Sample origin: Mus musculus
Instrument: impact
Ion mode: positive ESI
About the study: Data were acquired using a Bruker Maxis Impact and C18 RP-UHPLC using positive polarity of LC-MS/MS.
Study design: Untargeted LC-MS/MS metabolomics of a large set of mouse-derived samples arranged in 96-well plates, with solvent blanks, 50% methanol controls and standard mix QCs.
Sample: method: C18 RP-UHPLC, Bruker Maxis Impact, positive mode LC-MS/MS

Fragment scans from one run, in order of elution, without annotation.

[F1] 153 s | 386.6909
|mass|RA %|
|:---|:---|
|70.066|10|
|91.055|5|
|112.087|5|
|115.088|7|
|119.050|10|
|123.045|11|
|136.077|78|
|137.080|9|
|138.066|5|
|147.046|5|
|150.057|3|
|155.082|2|
|157.100|8|
|165.057|19|
|166.061|3|
|182.084|7|
|185.097|11|
|202.119|4|
|209.105|13|
|227.117|100|
|228.120|11|
|244.144|54|
|245.145|5|
|275.154|4|
|320.164|3|
|348.166|2|
|379.214|26|
|380.218|4|

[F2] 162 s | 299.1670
|mass|RA %|
|:---|:---|
|70.066|5|
|84.046|4|
|91.056|2|
|93.071|2|
|98.061|3|
|103.056|18|
|104.059|2|
|112.088|7|
|115.088|3|
|120.082|100|
|121.086|8|
|131.051|1|
|138.068|2|
|140.084|3|
|157.111|6|
|166.089|4|
|185.107|4|
|217.138|2|
|228.107|4|
|231.117|2|
|240.150|1|
|245.134|4|
|257.176|1|
|270.129|2|
|276.139|1|
|286.157|3|
|287.156|17|
|288.159|2|

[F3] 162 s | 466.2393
|mass|RA %|
|:---|:---|
|86.098|20|
|87.057|10|
|120.084|4|
|136.077|29|
|143.120|100|
|144.123|11|
|159.116|4|
|165.057|20|
|171.116|34|
|182.084|18|
|191.084|7|
|203.124|4|
|216.069|34|
|217.073|4|
|228.137|4|
|233.099|6|
|237.091|29|
|238.095|5|
|250.123|10|
|251.109|5|
|261.093|5|
|262.076|33|
|263.080|7|
|268.141|4|
|279.102|19|
|285.165|4|
|286.145|8|
|296.129|10|

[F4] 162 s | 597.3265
|mass|RA %|
|:---|:---|
|112.089|2|
|115.088|2|
|120.083|13|
|157.110|2|
|166.089|2|
|185.106|2|
|231.118|2|
|245.133|3|
|276.140|9|
|277.125|9|
|278.127|2|
|286.157|3|
|287.156|27|
|288.160|6|
|294.152|5|
|304.183|12|
|305.184|2|
|322.194|5|
|398.189|2|
|404.251|2|
|415.216|4|
|416.205|4|
|432.244|3|
|433.228|10|
|434.232|3|
|450.255|26|
|451.257|6|
|597.326|100|

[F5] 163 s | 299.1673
|mass|RA %|
|:---|:---|
|70.067|5|
|84.046|4|
|91.055|2|
|93.071|1|
|98.061|3|
|101.073|1|
|103.055|17|
|104.058|2|
|112.088|8|
|115.088|3|
|120.082|100|
|121.085|9|
|129.104|2|
|131.051|1|
|140.084|3|
|157.110|5|
|166.090|4|
|185.108|4|
|228.106|4|
|231.119|1|
|240.150|1|
|245.132|3|
|257.176|1|
|270.128|1|
|276.142|1|
|286.158|2|
|287.157|14|
|288.160|2|

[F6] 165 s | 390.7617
|mass|RA %|
|:---|:---|
|70.066|15|
|72.082|11|
|84.082|8|
|86.098|25|
|115.088|29|
|120.083|6|
|129.068|7|
|129.105|29|
|130.089|10|
|147.115|14|
|169.137|50|
|170.140|6|
|185.168|37|
|197.133|15|
|198.128|31|
|226.123|57|
|227.124|6|
|239.154|9|
|240.139|12|
|244.134|8|
|257.167|40|
|258.151|57|
|259.154|8|
|275.178|27|
|337.195|22|
|355.205|6|
|372.233|100|
|373.234|19|

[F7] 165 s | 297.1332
|mass|RA %|
|:---|:---|
|61.012|5|
|70.067|8|
|83.062|4|
|84.047|9|
|84.082|24|
|86.098|5|
|91.055|5|
|103.055|15|
|104.056|22|
|110.074|52|
|112.088|4|
|120.083|100|
|121.087|7|
|129.105|31|
|131.051|5|
|136.078|6|
|166.091|15|
|175.090|5|
|176.122|15|
|177.121|4|
|178.139|4|
|181.064|3|
|186.097|5|
|206.102|3|
|209.092|5|
|224.183|5|
|225.103|4|
|226.123|11|

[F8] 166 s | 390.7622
|mass|RA %|
|:---|:---|
|70.066|31|
|72.082|28|
|84.082|19|
|86.098|34|
|115.088|43|
|129.068|10|
|129.105|41|
|130.088|11|
|147.115|19|
|157.099|8|
|169.137|64|
|170.139|8|
|185.168|39|
|197.134|14|
|198.128|46|
|226.123|66|
|227.126|13|
|239.158|9|
|240.139|16|
|244.135|10|
|257.167|44|
|258.151|67|
|259.154|9|
|275.177|30|
|337.194|24|
|355.209|10|
|372.233|100|
|373.237|19|

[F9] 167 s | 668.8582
|mass|RA %|
|:---|:---|
|84.046|16|
|84.082|14|
|101.073|22|
|105.068|21|
|120.083|96|
|121.086|12|
|129.069|12|
|129.104|74|
|136.078|13|
|147.079|10|
|165.106|17|
|166.090|70|
|181.066|15|
|182.084|12|
|186.092|9|
|188.107|11|
|199.075|14|
|216.103|100|
|217.106|9|
|223.112|9|
|240.102|12|
|240.140|10|
|242.191|17|
|253.124|39|
|257.131|15|
|276.141|10|
|329.189|14|
|344.166|12|

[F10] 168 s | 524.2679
|mass|RA %|
|:---|:---|
|84.082|5|
|103.056|6|
|110.073|33|
|120.083|100|
|121.086|9|
|129.105|23|
|148.062|3|
|157.063|5|
|159.117|3|
|162.095|4|
|171.117|3|
|179.097|3|
|182.086|3|
|186.128|7|
|188.107|3|
|197.108|7|
|202.087|7|
|207.118|15|
|216.104|5|
|225.103|18|
|227.118|3|
|235.112|4|
|269.119|3|
|312.137|3|
|388.168|4|
|406.182|10|
|454.252|3|
|493.218|5|

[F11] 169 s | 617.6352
|mass|RA %|
|:---|:---|
|70.066|14|
|72.083|10|
|116.073|15|
|120.083|94|
|143.083|10|
|161.095|25|
|166.090|100|
|167.095|16|
|189.091|16|
|199.113|22|
|227.110|29|
|228.107|11|
|265.162|20|
|328.174|15|
|393.981|13|
|413.984|10|
|454.216|11|
|456.001|14|
|476.005|11|
|478.003|21|
|486.903|11|
|489.258|10|
|520.251|11|
|529.582|14|
|529.915|16|
|540.018|67|
|558.030|25|
|572.778|10|

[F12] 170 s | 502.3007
|mass|RA %|
|:---|:---|
|84.046|14|
|86.098|26|
|101.073|17|
|102.057|15|
|129.069|16|
|132.105|26|
|147.080|9|
|196.149|4|
|197.134|37|
|198.135|5|
|212.108|7|
|215.144|47|
|216.147|6|
|223.078|3|
|225.129|5|
|240.104|23|
|241.092|4|
|242.156|85|
|243.140|100|
|244.143|14|
|258.115|11|
|260.167|25|
|261.169|4|
|308.169|4|
|354.176|11|
|371.203|14|
|372.190|7|
|389.213|4|

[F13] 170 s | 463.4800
|mass|RA %|
|:---|:---|
|70.067|12|
|72.083|10|
|84.047|11|
|84.081|13|
|86.098|12|
|102.057|10|
|103.057|14|
|110.073|10|
|115.090|16|
|116.073|22|
|119.050|10|
|120.083|100|
|121.084|13|
|129.105|35|
|136.078|72|
|137.081|12|
|147.077|11|
|159.095|27|
|166.089|26|
|167.094|9|
|173.134|10|
|215.144|9|
|227.108|12|
|229.127|8|
|244.136|14|
|277.163|9|
|303.154|13|
|328.176|10|

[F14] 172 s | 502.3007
|mass|RA %|
|:---|:---|
|84.047|13|
|86.098|33|
|101.073|24|
|102.057|19|
|110.073|6|
|120.084|6|
|129.068|18|
|129.105|7|
|132.105|29|
|147.079|13|
|195.082|5|
|197.133|42|
|198.133|6|
|215.145|56|
|216.147|8|
|225.130|5|
|240.104|23|
|241.100|7|
|242.156|92|
|243.140|100|
|244.143|12|
|258.115|16|
|260.168|25|
|261.168|5|
|308.169|5|
|354.177|11|
|371.202|14|
|372.190|8|

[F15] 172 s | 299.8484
|mass|RA %|
|:---|:---|
|70.066|7|
|84.083|52|
|86.098|14|
|110.073|100|
|111.077|9|
|112.088|13|
|120.084|8|
|130.068|75|
|131.072|12|
|132.082|20|
|132.105|10|
|138.070|8|
|152.085|14|
|156.083|10|
|157.111|6|
|159.095|71|
|160.098|10|
|168.086|8|
|170.062|7|
|176.123|7|
|179.096|8|
|197.108|12|
|202.120|7|
|209.110|10|
|225.103|21|
|227.119|41|
|231.131|8|
|244.146|11|

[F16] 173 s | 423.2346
|mass|RA %|
|:---|:---|
|84.046|2|
|86.098|2|
|91.056|3|
|101.073|2|
|119.052|6|
|132.105|6|
|136.078|100|
|137.082|10|
|147.047|7|
|164.074|2|
|181.065|1|
|181.101|21|
|182.104|2|
|196.149|1|
|197.133|8|
|198.134|1|
|202.091|5|
|230.087|1|
|242.156|16|
|243.140|9|
|244.143|1|
|258.082|3|
|260.167|2|
|275.109|2|
|292.137|3|

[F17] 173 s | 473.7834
|mass|RA %|
|:---|:---|
|84.083|3|
|86.097|3|
|91.056|4|
|101.073|3|
|119.052|7|
|120.083|6|
|129.068|3|
|129.105|21|
|132.104|10|
|136.078|100|
|137.081|10|
|143.085|3|
|146.095|3|
|147.047|9|
|169.137|20|
|181.101|22|
|197.133|13|
|202.090|3|
|203.144|8|
|239.119|4|
|239.156|11|
|240.104|3|
|240.140|12|
|268.173|8|
|275.110|3|
|292.136|9|
|367.217|3|
|399.270|8|

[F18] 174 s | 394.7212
|mass|RA %|
|:---|:---|
|70.067|8|
|84.046|32|
|86.098|37|
|102.057|30|
|110.074|13|
|112.089|22|
|129.105|12|
|130.053|9|
|132.105|39|
|140.085|8|
|157.113|17|
|197.133|29|
|199.112|20|
|215.144|11|
|226.125|8|
|227.108|19|
|241.135|100|
|242.138|14|
|243.140|25|
|258.162|51|
|259.165|7|
|269.131|36|
|286.158|88|
|287.160|12|
|354.223|11|
|371.249|82|
|372.251|17|
|382.218|12|

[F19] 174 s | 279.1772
|mass|RA %|
|:---|:---|
|69.072|6|
|86.098|100|
|87.101|5|
|110.075|9|
|120.083|81|
|166.091|20|
|195.089|6|
|201.051|7|

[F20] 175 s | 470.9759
|mass|RA %|
|:---|:---|
|70.067|7|
|72.082|7|
|84.045|5|
|103.056|8|
|104.054|10|
|110.073|12|
|115.088|5|
|120.083|100|
|121.086|11|
|129.104|11|
|136.078|38|
|143.084|53|
|144.087|4|
|166.089|37|
|167.093|8|
|169.136|8|
|181.101|8|
|191.089|30|
|195.092|6|
|197.133|5|
|199.113|5|
|219.084|8|
|227.113|11|
|240.140|5|
|343.172|6|
|357.171|5|
|450.231|5|
|467.257|6|

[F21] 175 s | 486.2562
|mass|RA %|
|:---|:---|
|70.066|6|
|84.082|16|
|86.097|20|
|110.073|17|
|119.051|8|
|120.082|75|
|123.046|21|
|129.105|84|
|136.078|100|
|137.082|9|
|147.047|10|
|165.057|56|
|166.064|10|
|169.137|6|
|173.131|8|
|176.110|20|
|182.085|42|
|186.092|8|
|201.126|13|
|221.132|13|
|230.156|16|
|237.138|6|
|244.096|6|
|249.131|6|
|269.168|6|
|301.121|8|
|366.185|8|
|429.220|27|

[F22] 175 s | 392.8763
|mass|RA %|
|:---|:---|
|70.066|12|
|84.082|24|
|110.073|100|
|111.075|6|
|120.083|16|
|123.048|5|
|129.104|79|
|136.078|18|
|155.095|10|
|165.058|6|
|168.117|7|
|181.137|5|
|182.113|7|
|184.112|6|
|217.137|13|
|226.138|8|
|226.159|24|
|240.134|9|
|245.133|5|
|248.156|9|
|249.136|7|
|266.167|19|
|274.160|8|
|293.156|8|
|310.182|24|
|313.194|8|
|341.188|8|
|377.201|20|

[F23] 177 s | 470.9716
|mass|RA %|
|:---|:---|
|70.067|12|
|84.082|9|
|86.098|16|
|104.053|9|
|110.072|13|
|115.088|16|
|120.082|100|
|129.104|40|
|136.077|9|
|143.083|51|
|166.089|33|
|167.094|9|
|169.136|10|
|173.131|69|
|191.088|31|
|198.128|10|
|201.126|10|
|216.102|18|
|216.138|17|
|219.084|10|
|226.122|28|
|227.115|10|
|257.166|11|
|258.151|15|
|275.176|14|
|337.196|11|
|372.232|56|
|373.234|14|

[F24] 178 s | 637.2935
|mass|RA %|
|:---|:---|
|70.066|4|
|136.078|3|
|141.103|5|
|157.099|17|
|166.088|5|
|167.085|3|
|169.099|6|
|171.078|5|
|185.095|33|
|186.098|3|
|189.089|13|
|217.085|42|
|218.089|4|
|235.111|3|
|253.122|27|
|254.125|3|
|256.133|4|
|270.114|3|
|288.124|15|
|312.124|8|
|332.166|6|
|350.177|100|
|351.180|22|
|385.178|4|
|421.216|14|
|422.218|4|
|472.214|3|
|637.292|5|

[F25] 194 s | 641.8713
|mass|RA %|
|:---|:---|
|70.065|4|
|84.080|2|
|86.095|2|
|120.080|3|
|129.101|3|
|130.049|5|
|147.076|25|
|159.113|4|
|166.085|3|
|169.134|2|
|173.128|15|
|197.129|2|
|201.123|8|
|216.097|5|
|216.134|4|
|227.102|7|
|244.129|100|
|245.131|13|
|246.133|1|
|288.155|2|
|303.130|3|
|398.204|2|
|416.215|2|
|431.223|1|
|440.251|2|
|503.246|3|
|530.293|2|
|631.339|2|

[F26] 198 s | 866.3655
|mass|RA %|
|:---|:---|
|136.075|19|
|185.091|5|
|205.096|8|
|216.097|3|
|224.102|5|
|242.113|12|
|259.139|3|
|276.133|3|
|285.155|8|
|313.150|32|
|314.152|5|
|331.160|3|
|333.154|3|
|350.133|7|
|420.187|4|
|428.175|3|
|447.187|3|
|499.225|6|
|517.239|100|
|518.243|29|
|519.245|5|
|591.236|3|
|634.282|4|
|662.276|16|
|663.279|7|
|680.303|10|
|681.306|4|
|866.365|13|

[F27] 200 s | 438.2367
|mass|RA %|
|:---|:---|
|70.064|5|
|84.079|8|
|86.094|7|
|119.046|8|
|120.078|25|
|129.101|16|
|136.074|100|
|137.077|9|
|146.117|7|
|147.042|73|
|148.048|8|
|181.096|26|
|197.128|10|
|204.101|47|
|205.102|5|
|211.138|6|
|221.127|5|
|225.124|5|
|229.153|10|
|233.160|5|
|256.165|12|
|257.150|11|
|263.136|5|
|275.175|16|
|284.122|5|
|292.201|31|
|326.202|7|
|438.237|6|

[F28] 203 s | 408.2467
|mass|RA %|
|:---|:---|
|84.080|1|
|86.095|13|
|91.053|2|
|119.048|5|
|120.079|18|
|121.081|2|
|129.097|2|
|132.100|2|
|136.074|100|
|137.077|10|
|141.100|1|
|165.100|5|
|197.128|2|
|204.137|2|
|217.119|1|
|242.076|1|
|242.146|3|
|243.131|2|
|245.186|2|
|249.158|20|
|250.161|2|
|277.153|2|

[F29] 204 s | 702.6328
|mass|RA %|
|:---|:---|
|70.064|16|
|84.043|13|
|86.095|15|
|101.070|12|
|115.085|12|
|129.100|37|
|130.048|94|
|147.074|100|
|169.132|14|
|173.126|81|
|183.147|18|
|198.122|15|
|201.121|37|
|216.096|18|
|216.133|15|
|226.117|50|
|233.127|12|
|337.185|12|
|354.211|38|
|356.190|11|
|357.209|13|
|425.248|31|
|470.773|15|
|480.216|13|
|497.242|11|
|503.242|11|
|524.315|27|
|643.371|12|

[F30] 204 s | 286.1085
|mass|RA %|
|:---|:---|
|91.054|2|
|107.083|3|
|117.067|2|
|121.062|2|
|123.042|10|
|124.051|4|
|127.019|4|
|128.998|1|
|135.079|28|
|136.085|2|
|139.020|3|
|140.998|7|
|145.063|2|
|146.070|2|
|149.059|10|
|150.060|2|
|151.056|7|
|155.014|10|
|155.052|1|
|157.031|3|
|163.073|100|
|164.081|86|
|165.086|9|
|169.033|2|
|169.067|4|
|179.051|8|
|197.061|51|
|198.063|5|
